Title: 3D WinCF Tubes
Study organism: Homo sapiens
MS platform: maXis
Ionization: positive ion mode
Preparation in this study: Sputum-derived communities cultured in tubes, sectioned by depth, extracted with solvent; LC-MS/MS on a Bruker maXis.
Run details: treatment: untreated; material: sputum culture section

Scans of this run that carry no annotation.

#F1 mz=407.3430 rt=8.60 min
Strong [33-100%]: 407.3419
Medium [8-33%]: 184.0713	264.2675
Weak [0-8%]: 125.0001	278.2020	147.1142	182.0816	304.2313	121.0469	183.0922	262.2667	265.3112	130.0962	255.0765	405.2971	368.3953	167.0764	183.0560	265.2659	121.0972	251.0383	103.0512	145.0982	172.1140	304.1551	340.3647	131.1595	195.0928

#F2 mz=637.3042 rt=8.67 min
Strong [33-100%]: 581.2450	337.0244	582.2441	393.0866
Medium [8-33%]: 637.3060	525.1815	526.1845	175.1306	264.2692	147.1149	394.0892	184.0745	283.2845	117.0934	337.0555	339.2858	58.9049	228.1460	89.0618	265.2791	352.0970	82.9458	603.5369	133.0833	185.0673	99.0784	338.0252	581.3461

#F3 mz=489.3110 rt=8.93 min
Strong [33-100%]: 489.3120
Medium [8-33%]: 201.0483	103.1243	152.0640	68.9504	105.0301	101.0716	131.0843	197.2081	363.1713	185.0461	308.1198	199.0493	283.1974	209.1300
Weak [0-8%]: 486.5296	237.1293	182.1077	207.1168	233.1514	429.2686	469.1231	431.3015	345.1673	365.1781	146.0287	427.2159	403.2903

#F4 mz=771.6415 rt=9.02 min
Strong [33-100%]: 184.0736
Medium [8-33%]: 629.5491	628.5380	146.9829	633.5852	627.5223
Weak [0-8%]: 741.5739	264.2654	341.3029	563.5383	79.0529	120.0581	574.5545	185.0781	109.1005	330.2744	493.3938	339.2858	769.6000	170.1505	204.0869	64.0093	173.1325	108.0896	148.1236	391.1161	535.7217	180.0826

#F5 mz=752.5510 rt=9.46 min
Strong [33-100%]: 184.0729
Medium [8-33%]: 146.9810	697.4789	185.0744	570.5250	571.4751	613.5457	694.5234	95.0849	695.4692	362.2954	752.5566	217.1308	639.5471	695.4799	749.5767	607.4106	133.0971	573.4803	183.8907	339.1080	552.5587	204.1808	493.7739	748.5131	86.0965	227.1293	307.3041

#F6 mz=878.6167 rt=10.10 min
Strong [33-100%]: 536.5034	518.4958	305.9803	519.4948	264.2701
Medium [8-33%]: 577.5300	283.9984	810.5950	537.5105	268.0056	117.0926	538.5015	860.5886	104.1032	575.5106	603.5287	810.6442	265.2712	698.5517	689.6591	137.1059	532.2402	874.7024	264.3148	350.2754	506.4908	135.1183	807.5626

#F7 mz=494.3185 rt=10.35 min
Strong [33-100%]: 309.1052	253.0404	365.1707
Medium [8-33%]: 147.1165	310.1068	366.1728	254.0474	312.0720	172.1244	177.0016	177.0888	387.2301	50.9241	433.3319	192.9133	151.1438	443.3862
Weak [0-8%]: 91.0520	271.1157	113.1131	334.2967	109.0995	258.2771	318.7869	455.3068	97.0978	312.1247	315.1558

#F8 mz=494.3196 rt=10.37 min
Strong [33-100%]: 309.1051	253.0417	365.1664
Medium [8-33%]: 310.1089	433.3210	366.1706	422.2455	405.3334	87.0416	280.8707	91.1070	75.8792	492.3788	134.0712	143.0818	147.1165	336.8420	81.9278	189.1656	327.1318	399.3282	182.9053	294.3274	334.8057	178.0981	327.2864	363.1676	350.1339

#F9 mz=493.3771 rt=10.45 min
Strong [33-100%]: 405.3276	433.3210
Medium [8-33%]: 406.3258	451.3205	365.1720	253.0391	434.3243	182.0835	454.3400	452.3391	309.1085	366.1702	255.0541	407.3549	125.1290	396.4137	177.0873	405.3969	187.1668	453.3348	318.7939	185.8718	284.2656	143.0913	229.2733	241.2736
Weak [0-8%]: 209.1329	95.0829

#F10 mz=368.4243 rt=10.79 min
Strong [33-100%]: 368.4234
Medium [8-33%]: 324.3255	254.1344	158.0917	264.2631	128.1467	187.1560	229.0808	219.2125	272.1477	150.1313	236.1386	195.0979	93.0661	325.3331	80.9430	83.0907	296.3396	338.3835
Weak [0-8%]: 247.2480	325.1502	202.1492	284.2959	288.2680	282.3151	267.2704

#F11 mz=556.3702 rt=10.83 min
Strong [33-100%]: 554.5496	285.2925	300.2986	535.9665	239.1364	313.3238	370.1337	87.0436	88.0760	102.0628	252.2684	153.1472	244.1199	298.0225	553.6390	266.7672	283.2514	224.0662	251.1897	164.9251	273.1524	352.3958	267.2902	283.1752	298.3142	387.3048	242.2847	253.0931

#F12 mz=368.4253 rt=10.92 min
Strong [33-100%]: 368.4248
Medium [8-33%]: 324.3254	366.2732	305.2342	119.0843	317.0043	155.0893	337.3605
Weak [0-8%]: 247.8266	80.9412	354.1553	162.0554	105.0016	176.0587	256.1316	106.8511

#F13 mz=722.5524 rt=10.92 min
Strong [33-100%]: 722.5565	184.0732
Medium [8-33%]: 666.4821	542.4970	146.9768	520.5012	682.4928	147.0033	496.2241	653.1060	99.9649	627.5413	117.0923	261.1810	185.1653	243.9396	121.0972	332.2573	175.1349	87.0453	233.1722	628.5353	237.1080	339.2874	349.2605	166.1219	165.1599	469.3043

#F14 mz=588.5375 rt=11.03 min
Strong [33-100%]: 588.5401
Medium [8-33%]: 545.3539	304.0265	304.2623	81.0664	417.6799	176.1351	253.1623	385.3020	240.2372	502.3979	555.4357	143.9009	505.3161	282.3183	239.1447	277.1715	585.3955	306.8579	419.0908	369.3533	586.5513	325.1608	548.5935	226.9585	469.2393	469.3513	551.5027

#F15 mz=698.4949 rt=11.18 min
Strong [33-100%]: 119.0843
Medium [8-33%]: 413.3346	682.4617	695.6232	681.4720	87.0446	694.6099	266.1862	184.0760	164.1524	125.0024	249.1553	279.1179	100.8753	199.1135	261.2247	197.1860	341.1919	203.1227	129.0530	136.1208	694.6990	111.0423	119.1039	135.1091	370.3553	81.0665	576.5369

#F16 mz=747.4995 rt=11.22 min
Strong [33-100%]: 709.3790
Medium [8-33%]: 710.3806	184.0744	747.5005	711.3805	604.5397
Weak [0-8%]: 687.4846	605.5491	252.0977	603.5294	744.5278	453.3623	269.0943	344.8539	744.6030	283.2580	137.1339	267.2577	512.3522	251.0942	133.1064	233.1031	206.8940	97.0881	164.0073	223.0942	317.1531	709.1348

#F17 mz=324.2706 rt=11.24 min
Strong [33-100%]: 324.2708
Medium [8-33%]: 126.0359	98.0050	227.0967	208.0796	286.1898	158.9754	95.0869	99.0131	168.0725	311.7425	282.3155	280.2152	215.0826	311.1216	100.0246
Weak [0-8%]: 238.1624	176.1301	235.0893	186.0728	237.0899	175.1264	112.0270	133.0813	279.1746	229.1443	312.1919	254.1284

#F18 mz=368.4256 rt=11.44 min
Strong [33-100%]: 368.4264
Medium [8-33%]: 324.3277	228.7411
Weak [0-8%]: 222.1421	175.0369	123.1138	319.3909	189.1193	250.1637	176.0694	298.3520	313.1021	224.1197	147.0154	350.2124	175.1553	105.0771	305.1545	163.9972	365.9577	283.0172	188.0792

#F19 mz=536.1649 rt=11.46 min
Strong [33-100%]: 299.0624	282.2802	281.0495	415.0356	300.0601	283.2809	299.3076	147.0641
Medium [8-33%]: 344.9772	262.2521	264.2681	417.0320	267.1730	299.1010	327.9636	326.9655	221.0808	149.0427	301.0564	311.2930	416.0374	239.0931	282.0520	281.2948	346.9728	225.0393	281.1573	182.0568

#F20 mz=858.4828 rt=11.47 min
Strong [33-100%]: 427.2549	428.2501	119.0838	413.2114	117.0926
Medium [8-33%]: 841.4476	429.2458	427.3047	253.1207	540.2789	573.3078	428.3509	359.2161	276.1666	495.2282	337.1086	854.6776	81.0307	171.0412	203.1000	283.1608	133.0654	843.4856	469.2052	125.0801	237.0944	233.1758	573.5718

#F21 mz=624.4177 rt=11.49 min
Strong [33-100%]: 495.2653	551.3282
Medium [8-33%]: 496.2663	117.0921	264.2617	607.3927	552.3356	175.1323	439.1995	273.1883	237.1080	384.1461	440.2017	253.2257	205.1192	133.0948	193.1923	551.1717	250.2537	265.2782	586.4546
Weak [0-8%]: 263.2592	233.1711	107.0979	342.2119	495.3565	603.4195	293.2679

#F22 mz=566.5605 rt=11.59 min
Strong [33-100%]: 264.2692	310.3098	282.2795	281.2970	327.3363
Medium [8-33%]: 309.3251	299.3045	124.0860	510.5660	283.2778	265.2722	564.5184	114.9599	133.9837	484.9698	370.3664	132.9824	530.5367	264.0755	285.2719	566.5629	135.0050	300.3025	327.3978	180.8009	292.9953	233.2029	308.2908

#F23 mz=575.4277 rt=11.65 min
Strong [33-100%]: 575.4257
Medium [8-33%]: 463.3015	508.9876	464.3081	147.0178	149.0980	351.1680	216.9260	573.4814	280.1485	281.3042	195.1258	370.4166	196.9126	242.2847	149.1296	183.0503	422.2961	89.0637	298.0258	203.0293	256.9150	444.9786	572.5895	265.2693	573.0105	573.6030	337.3643

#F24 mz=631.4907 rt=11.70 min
Strong [33-100%]: 631.4907
Medium [8-33%]: 319.2275	313.2793	622.6339	339.2839	97.0998	123.1160	371.2626	326.3021	585.5309	321.2451	395.1250	97.0646	180.1976	418.3347	314.2739	233.0363	244.1261	314.2251	337.2750	434.0517
Weak [0-8%]: 376.2624	629.6345	157.1235	263.2496	272.2430	117.0884	629.4678

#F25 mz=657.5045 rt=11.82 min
Strong [33-100%]: 657.5053
Medium [8-33%]: 319.2260	337.2693
Weak [0-8%]: 339.2914	655.4849	95.0789	530.3785	229.1979	581.5827	613.5247	133.0832	252.2394	319.2695	375.2486	611.5617	345.2483	602.5118	131.0273	133.0993	193.0871	280.2345	320.2542	211.0459	305.2408	384.3054	548.2348	602.5889	377.2573

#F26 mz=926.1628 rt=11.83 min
Strong [33-100%]: 922.0081	923.0165
Medium [8-33%]: 117.0880	87.0426	229.1415	101.0929	924.0163	631.4783	200.1205	308.2418	284.7013	133.0832	321.7144	195.1449	233.1658	667.0322	921.2260	923.7406	157.1257	261.1765	203.1271	287.1804	319.0387	349.2692	921.7631	305.2130	348.7625	315.2791

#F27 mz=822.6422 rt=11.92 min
Strong [33-100%]: 822.6411
Medium [8-33%]: 628.6022	184.0780	549.4877	117.0941	523.4254	264.2745	630.6095	153.0953	265.0681	307.0808	817.5118	264.3017	820.7092	651.4249	87.0397	105.1095	782.6082	591.3696	767.0652	639.6319	616.6011	349.2119	753.5432	124.0860	307.1539	819.5742	369.2424

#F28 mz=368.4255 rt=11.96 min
Strong [33-100%]: 368.4253
Medium [8-33%]: 95.0830	324.3263	147.1335	172.0854	255.0544	299.7063	105.0668
Weak [0-8%]: 211.1012	94.0603	157.0562	237.0561	251.1266	356.1710	325.3369	329.1630	201.1585	184.0390	208.2085	230.1412	137.1292	363.3801	311.1494	313.2849	310.3119	366.3228	167.0225

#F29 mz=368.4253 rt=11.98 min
Strong [33-100%]: 368.4282
Medium [8-33%]: 135.1184	325.3390	85.0979	115.8719	198.0859	136.1185	366.3838	325.2581	176.0667	105.0710	186.8870	231.1194	295.1195	324.3206	219.1451	213.1162	329.1920	178.0585	134.1013
Weak [0-8%]: 147.1167	329.6502	138.0713	172.0829	242.1486	180.0829	106.1291

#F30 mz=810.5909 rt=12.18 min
Strong [33-100%]: 184.0735
Medium [8-33%]: 146.9801	751.5315	233.1814	356.2715	157.1256	185.0737	261.2081	189.0806	87.0415	616.5786	808.6110	117.0881	203.1251	807.5771	810.6023	86.0963	148.9860	673.6091	745.4774	749.4953	198.0462	603.5356	627.5401	808.5706	216.9196	309.0309	311.2188
